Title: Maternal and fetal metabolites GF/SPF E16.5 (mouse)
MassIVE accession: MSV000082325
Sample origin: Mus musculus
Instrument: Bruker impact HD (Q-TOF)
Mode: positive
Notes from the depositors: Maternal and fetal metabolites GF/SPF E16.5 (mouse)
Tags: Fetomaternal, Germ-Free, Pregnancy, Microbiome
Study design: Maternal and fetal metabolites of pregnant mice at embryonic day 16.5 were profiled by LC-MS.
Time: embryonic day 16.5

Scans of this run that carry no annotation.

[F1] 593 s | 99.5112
|| MZ || int ||
|| 78.9978 || 24 ||
|| 85.0058 || 36 ||
|| 87.0033 || 33 ||
|| 88.0050 || 60 ||
|| 89.0012 || 29 ||
|| 91.0041 || 32 ||
|| 93.0003 || 43 ||
|| 96.0070 || 37 ||
|| 96.9917 || 31 ||
|| 97.0092 || 100 ||
|| 98.0054 || 62 ||

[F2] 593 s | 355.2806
|| MZ || int ||
|| 85.1015 || 4 ||
|| 103.0530 || 4 ||
|| 113.0755 || 3 ||
|| 159.0112 || 4 ||
|| 184.0745 || 11 ||
|| 195.0281 || 3 ||
|| 243.9020 || 3 ||
|| 254.1328 || 3 ||
|| 265.1342 || 4 ||
|| 308.8300 || 3 ||
|| 331.2813 || 3 ||
|| 331.7823 || 3 ||
|| 333.2914 || 4 ||
|| 355.2821 || 100 ||

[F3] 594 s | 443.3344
|| MZ || int ||
|| 115.9641 || 6 ||
|| 136.9298 || 11 ||
|| 151.0757 || 6 ||
|| 171.9647 || 6 ||
|| 184.0779 || 9 ||
|| 201.8257 || 6 ||
|| 204.8778 || 7 ||
|| 218.9289 || 8 ||
|| 229.8657 || 7 ||
|| 241.9736 || 6 ||
|| 288.8588 || 7 ||
|| 294.9950 || 7 ||
|| 422.7803 || 7 ||
|| 443.3410 || 100 ||

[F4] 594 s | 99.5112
|| MZ || int ||
|| 78.9967 || 24 ||
|| 79.0164 || 24 ||
|| 88.0037 || 63 ||
|| 92.0039 || 30 ||
|| 97.0081 || 100 ||

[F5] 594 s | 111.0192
|| MZ || int ||
|| 77.9958 || 7 ||
|| 78.9979 || 45 ||
|| 79.9964 || 13 ||
|| 82.9996 || 12 ||
|| 87.0035 || 53 ||
|| 88.0029 || 100 ||
|| 93.0023 || 10 ||
|| 97.0088 || 50 ||
|| 98.0086 || 8 ||
|| 99.0113 || 12 ||
|| 100.0105 || 34 ||
|| 101.0108 || 16 ||
|| 107.0144 || 14 ||
|| 109.0150 || 11 ||

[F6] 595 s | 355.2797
|| MZ || int ||
|| 115.9610 || 18 ||
|| 144.9883 || 15 ||
|| 170.9560 || 14 ||
|| 183.8693 || 16 ||
|| 184.0777 || 24 ||
|| 220.9291 || 15 ||
|| 247.0857 || 14 ||
|| 276.0319 || 18 ||
|| 314.1681 || 16 ||
|| 315.9633 || 35 ||
|| 318.8823 || 19 ||
|| 348.7766 || 16 ||
|| 353.2162 || 15 ||
|| 355.2810 || 100 ||

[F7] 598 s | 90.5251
|| MZ || int ||
|| 78.9986 || 17 ||
|| 79.0153 || 16 ||
|| 79.9962 || 5 ||
|| 84.0019 || 8 ||
|| 87.0044 || 40 ||
|| 87.0478 || 4 ||
|| 88.0038 || 100 ||
|| 88.8822 || 4 ||

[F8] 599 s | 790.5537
|| MZ || int ||
|| 124.9968 || 4 ||
|| 184.0719 || 100 ||
|| 603.5280 || 11 ||
|| 604.5418 || 9 ||
|| 605.5510 || 38 ||
|| 606.5514 || 16 ||
|| 607.5683 || 4 ||
|| 649.5234 || 14 ||
|| 650.5314 || 9 ||
|| 786.6017 || 17 ||
|| 787.6044 || 23 ||
|| 787.6654 || 8 ||
|| 788.6168 || 10 ||
|| 788.6686 || 9 ||

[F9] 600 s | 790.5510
|| MZ || int ||
|| 184.0715 || 100 ||
|| 185.0747 || 7 ||
|| 603.5419 || 9 ||
|| 604.5327 || 13 ||
|| 605.5523 || 31 ||
|| 606.5532 || 17 ||
|| 607.5568 || 5 ||
|| 649.5180 || 22 ||
|| 650.5254 || 7 ||
|| 786.6054 || 12 ||
|| 787.6410 || 10 ||
|| 788.6244 || 13 ||
|| 788.6738 || 8 ||
|| 790.5422 || 23 ||

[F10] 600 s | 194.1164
|| MZ || int ||
|| 83.0164 || 7 ||
|| 99.9845 || 6 ||
|| 108.1043 || 8 ||
|| 116.9217 || 3 ||
|| 128.9852 || 7 ||
|| 133.0850 || 10 ||
|| 134.9989 || 4 ||
|| 135.0423 || 29 ||
|| 136.0493 || 5 ||
|| 137.0694 || 4 ||
|| 170.9452 || 6 ||
|| 172.9739 || 5 ||
|| 194.1152 || 100 ||

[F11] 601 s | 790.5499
|| MZ || int ||
|| 184.0723 || 100 ||
|| 185.0748 || 8 ||
|| 603.5355 || 11 ||
|| 605.5507 || 44 ||
|| 606.5572 || 20 ||
|| 649.5193 || 16 ||
|| 650.5219 || 6 ||
|| 786.6088 || 13 ||
|| 787.6049 || 19 ||
|| 787.6737 || 7 ||
|| 788.5408 || 9 ||
|| 788.6125 || 7 ||
|| 788.6610 || 7 ||
|| 790.5457 || 15 ||

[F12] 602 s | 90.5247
|| MZ || int ||
|| 77.9977 || 38 ||
|| 78.9985 || 22 ||
|| 79.0179 || 11 ||
|| 87.0044 || 67 ||
|| 88.0044 || 100 ||
|| 88.0198 || 46 ||

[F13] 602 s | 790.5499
|| MZ || int ||
|| 184.0716 || 100 ||
|| 603.5331 || 13 ||
|| 604.5328 || 8 ||
|| 605.5540 || 43 ||
|| 606.5496 || 15 ||
|| 649.5209 || 21 ||
|| 650.5188 || 6 ||
|| 786.5991 || 13 ||
|| 787.6010 || 21 ||
|| 787.6660 || 13 ||
|| 788.5320 || 8 ||
|| 788.6104 || 11 ||
|| 788.6686 || 8 ||
|| 790.5450 || 20 ||

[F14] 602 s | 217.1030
|| MZ || int ||
|| 98.9704 || 10 ||
|| 133.9274 || 14 ||
|| 133.9577 || 20 ||
|| 135.9596 || 9 ||
|| 151.9391 || 7 ||
|| 153.9316 || 4 ||
|| 157.0219 || 9 ||
|| 169.9533 || 8 ||
|| 175.9563 || 7 ||
|| 176.9353 || 5 ||
|| 176.9711 || 11 ||
|| 182.9996 || 9 ||
|| 185.1073 || 7 ||
|| 217.1024 || 100 ||

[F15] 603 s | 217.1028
|| MZ || int ||
|| 97.9918 || 9 ||
|| 133.9279 || 16 ||
|| 135.9223 || 8 ||
|| 156.8922 || 4 ||
|| 176.9411 || 6 ||
|| 176.9892 || 6 ||
|| 183.0117 || 12 ||
|| 192.1534 || 10 ||
|| 192.9747 || 13 ||
|| 194.0988 || 9 ||
|| 212.8811 || 6 ||
|| 217.1031 || 100 ||

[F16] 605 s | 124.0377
|| MZ || int ||
|| 78.0305 || 2 ||
|| 80.0435 || 2 ||
|| 83.0628 || 3 ||
|| 113.9619 || 1 ||
|| 115.9646 || 3 ||
|| 116.9683 || 3 ||
|| 124.0380 || 100 ||

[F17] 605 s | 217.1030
|| MZ || int ||
|| 115.9663 || 12 ||
|| 133.9267 || 10 ||
|| 135.9195 || 12 ||
|| 135.9654 || 9 ||
|| 142.9567 || 8 ||
|| 151.9407 || 11 ||
|| 153.9747 || 9 ||
|| 174.9516 || 23 ||
|| 176.9472 || 7 ||
|| 177.0044 || 12 ||
|| 194.8354 || 10 ||
|| 194.9707 || 8 ||
|| 205.1367 || 8 ||
|| 217.1035 || 100 ||

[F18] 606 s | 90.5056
|| MZ || int ||
|| 77.9985 || 9 ||
|| 78.9982 || 30 ||
|| 79.0153 || 24 ||
|| 79.9979 || 9 ||
|| 87.0034 || 30 ||
|| 88.0029 || 100 ||
|| 88.0212 || 25 ||
|| 88.0590 || 14 ||

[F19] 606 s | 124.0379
|| MZ || int ||
|| 113.9650 || 6 ||
|| 116.9742 || 4 ||
|| 124.0374 || 100 ||

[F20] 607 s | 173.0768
|| MZ || int ||
|| 92.9040 || 6 ||
|| 102.9453 || 11 ||
|| 118.0633 || 5 ||
|| 130.0584 || 35 ||
|| 132.8973 || 13 ||
|| 132.9550 || 12 ||
|| 137.9836 || 9 ||
|| 150.9768 || 12 ||
|| 151.9438 || 11 ||
|| 153.9574 || 12 ||
|| 171.1688 || 6 ||
|| 173.0788 || 100 ||

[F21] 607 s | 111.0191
|| MZ || int ||
|| 75.1044 || 19 ||
|| 77.9978 || 41 ||
|| 79.0024 || 14 ||
|| 79.0167 || 14 ||
|| 80.9960 || 17 ||
|| 88.0029 || 100 ||
|| 88.9997 || 18 ||
|| 91.0054 || 14 ||
|| 96.0021 || 19 ||
|| 97.0088 || 72 ||
|| 97.9998 || 52 ||
|| 100.0121 || 62 ||
|| 108.9949 || 15 ||
|| 111.0208 || 14 ||

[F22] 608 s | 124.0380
|| MZ || int ||
|| 84.9445 || 2 ||
|| 99.9461 || 3 ||
|| 113.9637 || 23 ||
|| 116.9749 || 6 ||
|| 124.0370 || 100 ||

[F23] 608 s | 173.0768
|| MZ || int ||
|| 131.0247 || 11 ||
|| 132.0973 || 6 ||
|| 132.9279 || 5 ||
|| 133.9368 || 11 ||
|| 146.9173 || 10 ||
|| 155.9597 || 4 ||
|| 161.0434 || 11 ||
|| 173.0768 || 100 ||

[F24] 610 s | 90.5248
|| MZ || int ||
|| 78.9973 || 23 ||
|| 79.0204 || 9 ||
|| 80.9934 || 13 ||
|| 87.0029 || 88 ||
|| 88.0039 || 100 ||
|| 88.0218 || 40 ||

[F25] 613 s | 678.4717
|| MZ || int ||
|| 184.0712 || 100 ||
|| 185.0747 || 17 ||
|| 389.1916 || 3 ||
|| 491.3670 || 4 ||
|| 575.1373 || 4 ||
|| 678.4769 || 67 ||

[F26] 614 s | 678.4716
|| MZ || int ||
|| 124.9995 || 5 ||
|| 184.0724 || 100 ||
|| 185.0783 || 13 ||
|| 214.1045 || 3 ||
|| 331.1847 || 3 ||
|| 495.4222 || 7 ||
|| 678.4689 || 43 ||

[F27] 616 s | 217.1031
|| MZ || int ||
|| 90.9779 || 15 ||
|| 97.9885 || 12 ||
|| 109.1009 || 12 ||
|| 135.9220 || 16 ||
|| 140.9983 || 8 ||
|| 146.9599 || 7 ||
|| 151.9416 || 8 ||
|| 158.0088 || 8 ||
|| 174.0782 || 11 ||
|| 174.9530 || 11 ||
|| 176.9746 || 9 ||
|| 192.9557 || 10 ||
|| 213.1442 || 13 ||
|| 217.1034 || 100 ||

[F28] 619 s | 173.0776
|| MZ || int ||
|| 130.0656 || 7 ||
|| 130.9686 || 9 ||
|| 131.9487 || 5 ||
|| 132.9546 || 7 ||
|| 133.9291 || 6 ||
|| 139.9881 || 9 ||
|| 150.9583 || 5 ||
|| 151.9401 || 9 ||
|| 167.9812 || 10 ||
|| 173.0771 || 100 ||

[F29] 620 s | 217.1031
|| MZ || int ||
|| 131.9534 || 6 ||
|| 133.9256 || 22 ||
|| 134.0904 || 6 ||
|| 149.9801 || 6 ||
|| 151.9397 || 8 ||
|| 171.9461 || 9 ||
|| 176.9506 || 8 ||
|| 192.9721 || 7 ||
|| 193.9727 || 8 ||
|| 217.1030 || 100 ||

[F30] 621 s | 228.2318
|| MZ || int ||
|| 130.9663 || 9 ||
|| 133.9672 || 7 ||
|| 140.9944 || 8 ||
|| 145.9460 || 8 ||
|| 150.0990 || 14 ||
|| 159.0039 || 8 ||
|| 163.9322 || 10 ||
|| 185.2051 || 10 ||
|| 187.1067 || 7 ||
|| 192.9092 || 8 ||
|| 210.2207 || 11 ||
|| 222.9217 || 17 ||
|| 228.2287 || 100 ||

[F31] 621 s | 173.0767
|| MZ || int ||
|| 125.9615 || 6 ||
|| 126.9644 || 7 ||
|| 130.0600 || 10 ||
|| 131.1171 || 7 ||
|| 131.9280 || 8 ||
|| 133.9221 || 4 ||
|| 151.9420 || 6 ||
|| 154.9626 || 6 ||
|| 157.1199 || 8 ||
|| 159.9517 || 13 ||
|| 166.9827 || 9 ||
|| 173.0762 || 100 ||

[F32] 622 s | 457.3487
|| MZ || int ||
|| 83.0904 || 4 ||
|| 85.0280 || 11 ||
|| 90.0425 || 3 ||
|| 136.9330 || 3 ||
|| 144.0977 || 4 ||
|| 186.9131 || 3 ||
|| 190.9119 || 3 ||
|| 249.1421 || 4 ||
|| 256.9077 || 3 ||
|| 267.2410 || 4 ||
|| 322.2967 || 3 ||
|| 322.8912 || 4 ||
|| 365.1768 || 4 ||
|| 457.3507 || 100 ||

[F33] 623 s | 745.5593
|| MZ || int ||
|| 135.1179 || 5 ||
|| 184.0707 || 27 ||
|| 185.0750 || 4 ||
|| 265.2526 || 6 ||
|| 308.2930 || 8 ||
|| 577.5180 || 11 ||
|| 600.5101 || 9 ||
|| 601.5046 || 14 ||
|| 603.5349 || 100 ||
|| 604.5375 || 45 ||
|| 605.5452 || 11 ||
|| 742.5342 || 12 ||
|| 743.5325 || 4 ||
|| 745.5541 || 17 ||

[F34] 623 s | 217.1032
|| MZ || int ||
|| 132.9729 || 11 ||
|| 133.9289 || 12 ||
|| 135.9278 || 11 ||
|| 136.0877 || 5 ||
|| 151.9419 || 15 ||
|| 153.9262 || 9 ||
|| 156.8859 || 14 ||
|| 161.9842 || 8 ||
|| 210.8778 || 9 ||
|| 217.1024 || 100 ||

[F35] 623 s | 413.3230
|| MZ || int ||
|| 162.9435 || 5 ||
|| 187.0396 || 5 ||
|| 339.2125 || 6 ||
|| 371.2616 || 11 ||
|| 371.7603 || 8 ||
|| 380.2677 || 7 ||
|| 380.7719 || 5 ||
|| 390.2403 || 6 ||
|| 391.7449 || 14 ||
|| 391.7768 || 9 ||
|| 392.7661 || 7 ||
|| 411.2733 || 13 ||
|| 411.7588 || 6 ||
|| 413.3177 || 100 ||

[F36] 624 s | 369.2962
|| MZ || int ||
|| 81.0671 || 4 ||
|| 83.0811 || 4 ||
|| 130.9657 || 5 ||
|| 135.1136 || 5 ||
|| 150.9815 || 4 ||
|| 167.9007 || 4 ||
|| 181.9730 || 5 ||
|| 225.0126 || 6 ||
|| 275.1151 || 4 ||
|| 287.8280 || 4 ||
|| 289.8023 || 4 ||
|| 346.9357 || 4 ||
|| 367.1684 || 9 ||
|| 369.3005 || 100 ||

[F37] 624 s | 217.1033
|| MZ || int ||
|| 129.1264 || 6 ||
|| 133.9286 || 8 ||
|| 135.9255 || 10 ||
|| 151.9354 || 4 ||
|| 159.9390 || 6 ||
|| 174.9561 || 7 ||
|| 176.9713 || 6 ||
|| 194.9650 || 8 ||
|| 201.0404 || 8 ||
|| 217.1060 || 100 ||

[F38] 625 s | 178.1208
|| MZ || int ||
|| 94.8868 || 5 ||
|| 119.0484 || 19 ||
|| 135.9218 || 3 ||
|| 146.9985 || 8 ||
|| 153.9331 || 11 ||
|| 165.9678 || 7 ||
|| 178.1220 || 100 ||

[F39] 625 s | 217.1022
|| MZ || int ||
|| 116.9685 || 9 ||
|| 133.9297 || 26 ||
|| 134.0708 || 11 ||
|| 135.9667 || 6 ||
|| 148.0746 || 5 ||
|| 156.8853 || 7 ||
|| 158.0083 || 5 ||
|| 174.9517 || 12 ||
|| 193.0468 || 6 ||
|| 217.1016 || 100 ||

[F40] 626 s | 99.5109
|| MZ || int ||
|| 78.9997 || 88 ||
|| 87.0071 || 49 ||
|| 88.0026 || 52 ||
|| 97.0065 || 100 ||

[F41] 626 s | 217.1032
|| MZ || int ||
|| 95.0880 || 9 ||
|| 135.9243 || 16 ||
|| 151.9384 || 7 ||
|| 153.9374 || 7 ||
|| 156.8896 || 5 ||
|| 167.0165 || 4 ||
|| 172.1085 || 9 ||
|| 176.9501 || 6 ||
|| 208.8821 || 4 ||
|| 217.1025 || 100 ||

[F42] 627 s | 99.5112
|| MZ || int ||
|| 78.9964 || 64 ||
|| 79.9961 || 96 ||
|| 88.0041 || 100 ||
|| 88.9975 || 60 ||
|| 91.0097 || 76 ||
|| 95.9878 || 76 ||
|| 96.9992 || 62 ||
|| 97.0262 || 60 ||
|| 97.9963 || 71 ||

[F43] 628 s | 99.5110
|| MZ || int ||
|| 78.9976 || 29 ||
|| 79.9953 || 26 ||
|| 87.0027 || 30 ||
|| 88.0046 || 29 ||
|| 97.0076 || 100 ||
|| 98.0049 || 39 ||

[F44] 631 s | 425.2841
|| MZ || int ||
|| 132.9980 || 3 ||
|| 184.0708 || 2 ||
|| 195.0219 || 2 ||
|| 223.1206 || 3 ||
|| 259.9831 || 2 ||
|| 326.0166 || 3 ||
|| 333.1851 || 2 ||
|| 337.1584 || 3 ||
|| 363.1687 || 2 ||
|| 381.7413 || 3 ||
|| 394.7946 || 3 ||
|| 404.0282 || 3 ||
|| 413.2182 || 4 ||
|| 425.2866 || 100 ||

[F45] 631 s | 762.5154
|| MZ || int ||
|| 120.9615 || 3 ||
|| 124.9993 || 3 ||
|| 164.0075 || 10 ||
|| 184.0728 || 100 ||
|| 185.0732 || 9 ||
|| 577.5179 || 15 ||
|| 578.5206 || 6 ||
|| 599.4937 || 4 ||
|| 621.4901 || 6 ||
|| 625.5186 || 4 ||
|| 758.5820 || 3 ||
|| 759.5730 || 8 ||
|| 760.5854 || 47 ||

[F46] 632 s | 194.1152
|| MZ || int ||
|| 126.0750 || 8 ||
|| 135.0424 || 18 ||
|| 146.9533 || 10 ||
|| 170.9773 || 5 ||
|| 176.0822 || 6 ||
|| 176.1182 || 25 ||
|| 178.9892 || 7 ||
|| 194.1189 || 100 ||

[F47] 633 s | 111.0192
|| MZ || int ||
|| 78.9980 || 14 ||
|| 79.9979 || 5 ||
|| 83.9960 || 43 ||
|| 88.0024 || 100 ||
|| 90.9470 || 4 ||
|| 92.9994 || 9 ||
|| 96.0071 || 6 ||
|| 97.0080 || 63 ||
|| 97.9997 || 9 ||
|| 100.0098 || 11 ||
|| 106.0128 || 17 ||
|| 109.0112 || 9 ||
|| 111.0182 || 7 ||

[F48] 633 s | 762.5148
|| MZ || int ||
|| 120.9641 || 4 ||
|| 124.9993 || 6 ||
|| 164.0096 || 6 ||
|| 184.0723 || 100 ||
|| 185.0731 || 9 ||
|| 577.5192 || 18 ||
|| 578.5264 || 8 ||
|| 599.5051 || 3 ||
|| 621.4868 || 6 ||
|| 625.5203 || 5 ||
|| 719.4620 || 6 ||
|| 758.5618 || 5 ||
|| 760.5831 || 38 ||
|| 762.5042 || 29 ||

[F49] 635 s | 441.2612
|| MZ || int ||
|| 111.1140 || 18 ||
|| 131.0823 || 14 ||
|| 155.1103 || 18 ||
|| 184.0704 || 16 ||
|| 208.8712 || 16 ||
|| 293.1440 || 18 ||
|| 327.2180 || 15 ||
|| 398.7211 || 29 ||
|| 399.2308 || 14 ||
|| 414.7902 || 19 ||
|| 420.6896 || 17 ||
|| 421.1770 || 16 ||
|| 423.1531 || 21 ||
|| 441.2561 || 100 ||

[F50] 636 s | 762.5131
|| MZ || int ||
|| 164.0090 || 8 ||
|| 184.0725 || 100 ||
|| 185.0749 || 8 ||
|| 577.5215 || 18 ||
|| 578.5199 || 8 ||
|| 599.5030 || 3 ||
|| 621.4819 || 7 ||
|| 622.4934 || 4 ||
|| 625.5203 || 6 ||
|| 719.4678 || 3 ||
|| 758.5646 || 4 ||
|| 759.5666 || 7 ||
|| 760.5847 || 26 ||
|| 762.5044 || 25 ||

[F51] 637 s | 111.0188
|| MZ || int ||
|| 78.9244 || 13 ||
|| 79.0008 || 30 ||
|| 88.0043 || 85 ||
|| 88.0243 || 33 ||
|| 88.9615 || 15 ||
|| 91.0099 || 13 ||
|| 92.0070 || 15 ||
|| 93.0008 || 38 ||
|| 97.0083 || 68 ||
|| 98.0009 || 29 ||
|| 100.0116 || 100 ||
|| 101.0101 || 27 ||
|| 106.0151 || 29 ||
|| 109.0161 || 28 ||

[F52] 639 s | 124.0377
|| MZ || int ||
|| 80.0492 || 4 ||
|| 81.0501 || 7 ||
|| 113.9631 || 7 ||
|| 115.9660 || 3 ||
|| 116.9669 || 9 ||
|| 124.0374 || 100 ||

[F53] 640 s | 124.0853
|| MZ || int ||
|| 83.0181 || 4 ||
|| 83.0585 || 4 ||
|| 99.9465 || 3 ||
|| 102.9529 || 2 ||
|| 111.8541 || 7 ||
|| 115.9630 || 11 ||
|| 116.9668 || 7 ||
|| 124.0843 || 100 ||

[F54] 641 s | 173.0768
|| MZ || int ||
|| 100.9366 || 10 ||
|| 117.1423 || 5 ||
|| 126.9696 || 6 ||
|| 127.9763 || 11 ||
|| 130.0576 || 7 ||
|| 145.9275 || 5 ||
|| 151.9135 || 7 ||
|| 162.9754 || 6 ||
|| 173.0749 || 100 ||

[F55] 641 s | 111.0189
|| MZ || int ||
|| 78.9986 || 42 ||
|| 79.9956 || 12 ||
|| 88.0032 || 100 ||
|| 88.0234 || 7 ||
|| 89.0009 || 30 ||
|| 91.0034 || 21 ||
|| 92.0485 || 10 ||
|| 93.0011 || 7 ||
|| 97.0077 || 42 ||
|| 97.0731 || 16 ||
|| 98.0096 || 17 ||
|| 100.0128 || 70 ||
|| 101.0109 || 21 ||
|| 109.0174 || 29 ||

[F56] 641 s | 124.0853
|| MZ || int ||
|| 80.0496 || 4 ||
|| 115.9614 || 3 ||
|| 122.0229 || 4 ||
|| 124.0860 || 100 ||

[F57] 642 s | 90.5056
|| MZ || int ||
|| 78.9970 || 36 ||
|| 79.0205 || 42 ||
|| 83.9942 || 34 ||
|| 86.9982 || 51 ||
|| 88.0015 || 100 ||
|| 89.0006 || 40 ||

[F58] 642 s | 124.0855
|| MZ || int ||
|| 83.0583 || 3 ||
|| 107.0579 || 5 ||
|| 115.9649 || 13 ||
|| 124.0846 || 100 ||

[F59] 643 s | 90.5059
|| MZ || int ||
|| 78.9984 || 69 ||
|| 79.0173 || 26 ||
|| 88.0034 || 100 ||

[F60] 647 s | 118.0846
|| MZ || int ||
|| 104.9336 || 3 ||
|| 118.0844 || 100 ||
